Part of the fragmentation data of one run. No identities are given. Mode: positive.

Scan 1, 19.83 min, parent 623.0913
540.083 <100>; 478.057 <44>; 558.098 <32>; 394.028 <23>; 476.064 <22>; 456.053 <19>; 541.090 <14>; 331.999 <13>; 414.038 <13>; 416.030 <11>

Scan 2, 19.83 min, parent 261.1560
98.037 <100>; 203.128 <61>; 135.107 <60>; 259.293 <58>; 252.165 <57>; 211.039 <56>; 121.059 <53>; 146.065 <53>; 164.154 <49>; 234.159 <48>

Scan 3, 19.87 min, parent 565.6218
310.353 <100>; 282.320 <82>; 327.379 <18>; 299.346 <18>; 309.372 <15>; 281.334 <12>; 563.448 <12>; 311.352 <11>; 283.312 <7>; 477.285 <7>

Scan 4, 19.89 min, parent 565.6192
282.320 <100>; 310.356 <81>; 311.358 <37>; 283.322 <20>; 281.341 <19>; 299.345 <14>; 327.387 <13>; 323.201 <13>; 309.371 <12>; 311.980 <12>

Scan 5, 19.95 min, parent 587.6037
385.237 <100>; 585.383 <47>; 434.046 <46>; 290.188 <45>; 381.242 <45>; 523.195 <44>; 179.090 <43>; 241.250 <42>; 285.181 <42>; 169.001 <42>

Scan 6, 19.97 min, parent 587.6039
122.124 <100>; 496.306 <83>; 121.081 <81>; 231.047 <81>; 327.114 <80>; 358.317 <76>; 403.251 <75>; 523.287 <75>; 289.176 <74>; 235.167 <72>

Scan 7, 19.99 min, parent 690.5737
549.567 <100>; 550.571 <44>; 239.270 <12>; 551.566 <12>; 237.258 <12>; 97.116 <8>; 111.130 <8>; 109.115 <7>; 319.266 <7>; 131.033 <7>

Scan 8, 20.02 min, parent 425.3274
298.214 <100>; 357.193 <70>; 365.246 <52>; 423.187 <49>; 185.008 <47>; 148.037 <44>; 165.113 <41>; 381.342 <41>; 237.139 <40>; 323.249 <40>

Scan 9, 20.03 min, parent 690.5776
549.564 <100>; 550.568 <33>; 121.120 <12>; 237.256 <10>; 239.272 <10>; 371.216 <9>; 551.557 <9>; 447.368 <8>; 313.315 <6>; 163.176 <6>

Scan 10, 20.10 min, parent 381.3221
336.274 <100>; 291.209 <60>; 234.148 <55>; 337.281 <31>; 180.125 <31>; 126.109 <30>; 292.215 <17>; 175.057 <15>; 236.170 <13>; 138.118 <12>

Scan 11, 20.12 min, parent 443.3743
251.066 <100>; 441.394 <88>; 133.012 <70>; 315.181 <61>; 206.922 <59>; 122.053 <59>; 241.044 <56>; 379.222 <54>; 179.103 <52>; 308.181 <50>

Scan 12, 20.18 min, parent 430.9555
158.986 <100>; 226.985 <55>; 428.363 <21>; 429.371 <14>; 137.090 <14>; 429.315 <10>; 133.017 <9>; 165.117 <8>; 179.089 <8>; 152.088 <7>

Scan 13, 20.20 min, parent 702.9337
226.982 <100>; 158.984 <23>; 362.978 <16>; 294.981 <6>; 430.967 <4>; 699.553 <3>; 227.983 <3>

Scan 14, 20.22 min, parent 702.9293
226.983 <100>; 158.985 <24>; 362.975 <15>; 227.993 <5>; 430.966 <4>; 251.063 <3>; 294.976 <3>

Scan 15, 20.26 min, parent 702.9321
226.982 <100>; 158.986 <24>; 362.980 <15>; 294.975 <5>; 430.975 <5>

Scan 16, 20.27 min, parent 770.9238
226.983 <100>; 362.977 <26>; 158.985 <18>; 430.974 <16>; 294.979 <6>; 227.988 <6>; 498.976 <4>

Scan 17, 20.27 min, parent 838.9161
226.982 <100>; 362.977 <52>; 430.973 <43>; 498.971 <9>; 158.986 <9>; 294.980 <7>; 566.961 <6>; 363.976 <4>

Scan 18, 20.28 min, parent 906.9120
226.981 <100>; 362.976 <71>; 430.973 <65>; 498.972 <15>; 294.980 <9>; 158.984 <8>; 227.986 <7>; 566.974 <6>; 363.977 <6>; 634.971 <6>

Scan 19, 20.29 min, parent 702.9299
226.982 <100>; 158.985 <23>; 362.975 <12>; 430.972 <6>; 227.985 <5>; 294.981 <5>

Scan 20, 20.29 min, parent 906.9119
226.983 <100>; 362.975 <61>; 430.972 <53>; 498.965 <23>; 566.969 <17>; 158.983 <12>; 294.975 <8>; 227.987 <8>; 363.974 <4>; 431.980 <4>

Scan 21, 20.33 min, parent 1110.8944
430.971 <100>; 226.982 <78>; 362.975 <73>; 566.970 <38>; 702.966 <32>; 634.960 <31>; 498.971 <29>; 770.967 <17>; 294.978 <11>; 158.984 <10>

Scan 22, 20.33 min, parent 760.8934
226.983 <100>; 216.953 <32>; 352.945 <15>; 158.980 <15>; 218.950 <12>; 336.974 <10>; 362.974 <9>; 420.946 <9>; 284.953 <7>; 283.020 <6>

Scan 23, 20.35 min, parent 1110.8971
430.975 <100>; 226.981 <87>; 362.975 <50>; 498.967 <48>; 566.962 <44>; 702.961 <41>; 634.964 <24>; 770.956 <19>; 431.983 <13>; 158.983 <12>

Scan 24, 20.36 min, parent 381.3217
336.273 <100>; 291.208 <67>; 234.145 <35>; 225.193 <18>; 126.106 <18>; 112.091 <17>; 206.150 <17>; 279.211 <12>; 236.158 <12>; 337.287 <11>

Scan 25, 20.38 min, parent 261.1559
202.126 <100>; 201.177 <95>; 236.061 <94>; 215.171 <72>; 217.185 <65>

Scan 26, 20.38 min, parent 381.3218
291.211 <100>; 336.271 <68>; 112.092 <35>; 126.107 <31>; 263.177 <25>; 234.143 <24>; 236.159 <24>; 337.278 <24>; 292.213 <21>; 225.189 <18>

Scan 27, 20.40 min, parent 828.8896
226.983 <100>; 216.954 <36>; 420.942 <33>; 352.943 <28>; 430.971 <23>; 362.979 <22>; 158.983 <21>; 354.939 <15>; 761.573 <12>; 760.599 <11>

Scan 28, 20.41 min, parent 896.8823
226.982 <100>; 362.977 <47>; 352.944 <39>; 216.948 <34>; 420.941 <32>; 488.952 <21>; 422.940 <17>; 430.971 <17>; 760.589 <16>; 354.952 <16>

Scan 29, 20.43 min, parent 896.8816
226.980 <100>; 420.939 <37>; 362.973 <33>; 430.977 <25>; 352.948 <25>; 216.953 <17>; 140.084 <15>; 490.942 <14>; 218.948 <14>; 363.987 <14>

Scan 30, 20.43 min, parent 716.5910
575.581 <100>; 577.590 <45>; 576.590 <33>; 242.961 <18>; 226.978 <14>; 251.069 <13>; 713.580 <12>; 280.301 <12>; 237.256 <10>; 174.959 <9>

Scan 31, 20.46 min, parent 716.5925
575.583 <100>; 576.585 <34>; 577.591 <18>; 226.987 <10>; 237.254 <8>; 340.337 <8>; 242.954 <7>; 111.133 <6>; 247.277 <5>; 239.265 <5>

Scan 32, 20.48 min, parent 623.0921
540.068 <100>; 478.039 <52>; 558.079 <40>; 394.019 <28>; 456.042 <26>; 476.049 <24>; 414.025 <18>; 352.000 <17>; 374.006 <13>; 269.965 <12>

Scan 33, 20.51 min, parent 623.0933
623.090 <100>; 540.056 <84>; 478.035 <33>; 394.009 <30>; 558.067 <27>; 476.038 <24>; 456.030 <21>; 331.990 <12>; 351.995 <10>; 414.018 <8>

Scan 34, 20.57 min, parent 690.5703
549.542 <100>; 550.544 <39>; 311.286 <18>; 551.542 <16>; 121.114 <15>; 163.166 <12>; 551.066 <10>; 500.487 <9>; 281.289 <8>; 494.448 <8>

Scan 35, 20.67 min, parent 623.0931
623.092 <100>; 540.057 <83>; 478.035 <34>; 558.070 <25>; 394.008 <24>; 476.038 <21>; 456.031 <17>; 416.014 <14>; 414.015 <13>; 541.058 <11>

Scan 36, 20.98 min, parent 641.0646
138.070 <100>; 602.090 <91>; 478.228 <90>; 573.831 <89>; 577.906 <88>; 554.445 <82>; 570.144 <81>; 607.958 <78>; 127.092 <77>; 541.320 <76>

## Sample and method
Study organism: Colostethus panamansis
MS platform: maXis
Sample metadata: medium: R2A broth; extract: ethyl acetate; setting: dorsal skin
Data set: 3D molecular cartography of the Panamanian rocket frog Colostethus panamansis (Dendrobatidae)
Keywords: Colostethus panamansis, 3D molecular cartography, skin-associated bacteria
